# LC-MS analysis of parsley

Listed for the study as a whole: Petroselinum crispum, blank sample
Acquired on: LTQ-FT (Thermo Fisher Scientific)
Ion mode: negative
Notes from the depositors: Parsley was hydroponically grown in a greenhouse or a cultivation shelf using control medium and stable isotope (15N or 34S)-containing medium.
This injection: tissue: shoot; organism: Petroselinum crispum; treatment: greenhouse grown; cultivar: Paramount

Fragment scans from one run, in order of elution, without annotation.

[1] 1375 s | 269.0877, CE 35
149.0170|20,150.9203|9,167.0540|9,183.1357|14,201.0870|11,223.0021|100,224.2562|8,225.0990|57,227.0633|17,241.0364|11

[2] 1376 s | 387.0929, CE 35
153.0838|13,197.0840|7,225.1048|21,267.0123|6,341.1959|100

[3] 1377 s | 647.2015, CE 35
246.9817|5,265.1664|12,379.1255|7,397.1779|7,415.0656|15,529.2391|4,587.3079|47,600.7460|6,605.2084|100,615.3217|34

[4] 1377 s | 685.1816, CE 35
321.0833|13,322.1285|11,344.1550|5,345.1237|8,522.1414|19,539.3430|4,540.2402|9,554.5871|7,626.1479|15,668.0942|100

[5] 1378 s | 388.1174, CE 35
139.1256|3,153.0063|15,153.9976|10,198.1117|4,225.1622|7,226.1095|18,268.0505|10,327.9070|3,342.1404|100,343.9945|4

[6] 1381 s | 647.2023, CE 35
265.2634|17,397.3442|17,415.2556|33,555.4064|21,573.2466|18,587.2787|74,600.9734|21,605.2105|100,615.2024|78,629.3572|14

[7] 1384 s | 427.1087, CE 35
295.2590|2,341.1391|6,342.8847|2,381.1658|5,383.1606|100

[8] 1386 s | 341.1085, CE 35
100.9605|7,112.9534|18,119.0430|16,131.0780|7,142.9852|25,160.9594|27,178.9323|100,209.2220|5,295.1905|15,323.1714|8

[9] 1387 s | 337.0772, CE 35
114.9395|8,140.9868|3,156.9976|4,168.8957|4,173.9787|9,175.0200|14,277.0185|100,290.9528|6,293.0510|5,319.0837|4

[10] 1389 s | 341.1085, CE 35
101.0157|5,112.8918|16,118.9578|17,130.8287|6,143.0072|21,149.0074|5,161.0361|18,178.9149|100,295.2148|17,323.0215|7

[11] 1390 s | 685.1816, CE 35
302.9308|9,321.1110|5,344.9659|5,362.9688|5,521.1475|29,539.1109|16,581.1882|9,625.2120|26,667.0912|100

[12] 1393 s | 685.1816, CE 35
303.0652|6,321.1873|3,345.0522|3,521.1583|18,538.9184|4,581.2321|10,625.1749|14,667.1831|100

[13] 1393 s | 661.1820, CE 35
435.0419|6,471.2756|81,513.2481|23,567.3238|8,585.3184|55,601.0005|7,611.1531|7,619.2924|14,629.2841|100,643.3133|42

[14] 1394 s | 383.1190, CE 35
113.1043|3,160.9540|3,179.0598|8,190.9453|3,207.0324|8,285.0720|4,323.1697|31,339.0169|8,341.1682|100,365.0617|17

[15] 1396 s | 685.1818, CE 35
259.1505|2,303.0661|9,321.1742|4,345.2408|8,386.8763|2,521.1863|29,539.1035|13,581.1336|15,625.2571|21,667.0522|100

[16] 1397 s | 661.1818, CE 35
411.3177|9,453.0022|5,471.2604|66,513.2668|17,567.1418|8,585.2067|37,601.3456|9,619.3718|10,629.3242|100,643.1376|29

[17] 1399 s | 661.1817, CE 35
453.1865|8,471.1751|68,495.0966|7,513.0488|12,535.1766|6,567.1957|16,585.2259|38,619.3110|7,629.2413|100,643.1240|20

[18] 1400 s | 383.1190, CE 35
112.9818|12,174.8682|12,206.9033|11,246.9804|4,292.9589|3,323.1631|55,337.2949|8,339.1750|8,341.0336|100,365.1263|37

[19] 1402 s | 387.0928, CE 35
138.0656|2,152.9956|16,197.0591|6,224.9759|19,267.1127|6,341.0789|100

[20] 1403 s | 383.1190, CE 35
112.8886|7,160.9141|6,174.9561|15,207.1358|27,311.1670|7,321.0714|7,323.1841|49,337.0301|7,341.1260|100,365.1764|42

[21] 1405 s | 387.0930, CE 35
153.1367|17,197.1092|8,225.0133|18,267.1372|7,341.1596|100

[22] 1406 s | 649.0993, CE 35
252.1698|13,306.0403|6,310.0267|18,342.0734|100,344.0758|62,376.0057|33,520.2052|51,606.1981|8,616.3586|6,631.1452|40

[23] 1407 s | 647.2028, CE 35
265.1475|11,397.0058|14,415.1935|32,529.2259|6,569.2376|10,573.1317|13,587.1721|64,605.1366|100,615.3621|45,629.2403|9

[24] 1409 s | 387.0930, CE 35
153.0509|17,197.0543|8,225.0315|21,267.0491|8,341.1457|100

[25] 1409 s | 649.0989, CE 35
252.0188|7,266.2043|8,310.0492|27,342.1462|100,344.1187|81,376.0189|48,520.1293|62,587.4335|9,606.3876|7,631.0598|56

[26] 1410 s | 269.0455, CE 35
148.9951|26,150.9911|18,183.0350|12,185.0868|9,201.1081|27,223.0976|84,224.2230|10,225.0698|100,227.0794|20,269.0462|53

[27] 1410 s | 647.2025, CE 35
265.2151|24,283.1274|7,415.2343|24,457.1063|7,495.1990|8,515.1198|9,573.1859|13,587.2290|79,605.2289|100,615.3293|54

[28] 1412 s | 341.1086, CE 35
101.0074|7,113.0208|18,118.9753|19,130.9254|5,143.0151|16,149.0147|4,160.9669|23,178.9289|100,208.1722|5,295.1927|30

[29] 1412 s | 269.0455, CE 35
149.0084|16,150.9389|14,183.0000|14,185.0462|14,201.0342|16,223.0561|100,225.0746|77,227.2204|11,241.0704|9,251.2941|6

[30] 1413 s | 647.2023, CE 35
265.2126|18,379.4107|13,397.3618|25,415.2585|20,529.3248|11,587.1840|100,605.3023|77,615.1756|34,615.7917|7,629.0367|6

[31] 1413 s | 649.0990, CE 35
292.0555|9,309.9882|31,337.8917|11,342.0234|100,344.0847|77,376.1000|52,520.2227|58,606.0690|9,616.2718|11,631.0486|42

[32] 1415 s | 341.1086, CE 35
112.9594|15,119.0252|9,143.0011|19,148.9589|5,161.0002|14,179.0120|100,207.1153|3,280.7520|3,295.1757|26,323.2072|5

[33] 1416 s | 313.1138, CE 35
131.0256|5,228.8885|2,267.0848|100,269.0665|4,295.3685|5,298.1118|2

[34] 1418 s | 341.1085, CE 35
100.9936|8,112.9699|15,118.9333|16,130.9202|11,143.0467|16,148.9587|5,160.9105|19,178.9813|100,295.1495|25,323.1882|4

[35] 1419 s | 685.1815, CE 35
303.1800|6,320.9818|8,344.7690|4,363.0183|3,437.1767|2,521.2056|27,539.1604|7,581.1119|24,625.1674|19,667.1980|100

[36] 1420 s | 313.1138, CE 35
222.8324|3,251.0373|3,267.1372|100,268.2236|3,269.2208|4,295.2594|3,298.0623|4

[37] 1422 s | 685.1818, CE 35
241.1104|4,303.0994|7,321.0781|7,344.8671|4,363.0140|4,521.1409|27,539.3167|5,581.2170|18,625.1932|18,667.1611|100

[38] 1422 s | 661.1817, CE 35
453.3377|6,471.1788|57,495.3946|3,513.2335|24,567.2769|6,585.3343|30,601.2148|8,619.3049|7,629.2344|100,643.2898|19

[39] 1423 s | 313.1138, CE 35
238.9982|2,267.1424|100,268.2210|2,295.0365|4,298.1757|7

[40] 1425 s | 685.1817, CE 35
303.0447|3,321.0990|5,345.1570|7,521.1335|11,539.0266|8,581.1353|15,625.0538|19,643.1808|4,666.5519|3,667.1646|100

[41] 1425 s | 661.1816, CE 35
403.1489|6,453.0253|7,471.2589|83,513.2779|14,567.3593|12,585.2253|34,601.2845|8,619.2951|11,629.2264|100,643.2443|24

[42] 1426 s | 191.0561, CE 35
84.9872|25,86.9729|9,93.0106|15,109.0035|6,110.9513|100,126.9438|25,147.0182|11,154.9318|5,170.9963|8,173.0105|53

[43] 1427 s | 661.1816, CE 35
411.1674|6,453.1664|5,471.2344|66,513.2070|18,567.1888|8,585.3051|32,601.2639|9,618.9643|4,629.1332|100,643.1216|25

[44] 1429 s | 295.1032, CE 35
89.0284|7,101.0678|12,113.0081|8,115.0327|17,119.1079|12,133.0100|100,142.8995|7,248.9561|11,251.1492|41,277.0339|8

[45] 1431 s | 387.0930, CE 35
122.9840|3,138.0284|3,153.0009|27,197.0701|12,225.0578|29,267.0935|11,327.0907|2,341.1885|100

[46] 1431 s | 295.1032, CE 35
89.0056|10,101.0897|11,112.9990|16,114.9319|12,118.8505|13,133.0038|100,175.1569|4,249.0114|12,251.2592|26,277.2006|6

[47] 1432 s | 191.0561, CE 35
84.9880|15,86.9777|4,92.9851|13,109.0147|3,110.9139|100,126.9992|20,129.0283|4,146.8873|5,171.0607|6,172.9925|40

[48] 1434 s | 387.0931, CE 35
123.0777|4,138.0423|5,153.0096|30,163.0202|3,196.9801|11,225.0410|33,267.1392|15,341.2114|100

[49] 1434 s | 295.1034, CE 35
88.9873|14,100.9752|14,113.0229|13,115.0801|26,119.0651|19,133.0014|100,175.0746|12,249.2237|10,251.1286|71,276.9928|10

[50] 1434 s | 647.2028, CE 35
265.0458|14,379.2670|8,397.2839|12,415.1692|16,573.4047|9,587.2470|77,597.0793|4,605.3068|100,615.1938|51,629.1317|14

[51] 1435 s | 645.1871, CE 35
346.7816|4,381.2200|4,435.1909|7,453.2269|9,507.1441|4,513.2313|37,567.1435|33,585.2509|100,603.2238|7,613.2255|2

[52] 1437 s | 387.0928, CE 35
123.0799|4,138.0216|4,153.0330|28,197.0627|9,224.9932|34,267.0369|11,327.1323|3,341.0761|100

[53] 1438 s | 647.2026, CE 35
265.1927|11,270.9965|4,397.2930|23,415.3360|31,529.1419|8,555.1873|12,569.1810|6,587.2143|93,605.3139|100,615.2443|47

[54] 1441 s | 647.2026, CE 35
265.1663|10,379.0718|6,397.2410|24,415.2201|17,529.1747|5,573.2690|10,587.3144|100,603.2322|9,605.2126|77,615.2807|70

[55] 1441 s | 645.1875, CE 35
381.2358|4,403.3029|3,435.2079|6,453.1677|9,513.2883|26,553.0520|2,567.2293|31,585.2418|100,603.2571|12,613.3148|3

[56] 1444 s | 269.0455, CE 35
149.0264|34,151.0562|12,183.1196|17,184.9360|9,200.9783|27,223.0302|91,225.1443|100,227.1928|8,241.0293|13,250.9078|17

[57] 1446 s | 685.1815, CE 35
303.0849|4,320.9026|7,345.0146|3,362.8837|5,521.2320|18,539.0782|5,581.1984|14,625.2713|14,643.3300|3,667.1161|100

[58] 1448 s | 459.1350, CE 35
244.1484|14,279.1405|100,281.0463|62,297.0970|52,341.3579|18,383.2314|22,395.9546|17,413.2231|92,414.9861|14,441.0771|12

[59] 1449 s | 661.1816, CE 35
453.1272|4,471.2435|57,513.2589|20,567.0845|7,585.2379|36,601.3115|9,611.0977|6,619.1303|9,629.2463|100,643.2813|28

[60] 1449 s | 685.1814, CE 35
303.0205|4,321.1173|3,345.1138|5,363.0417|4,521.1059|20,529.2734|3,539.2932|3,581.2337|19,625.1057|11,667.1962|100
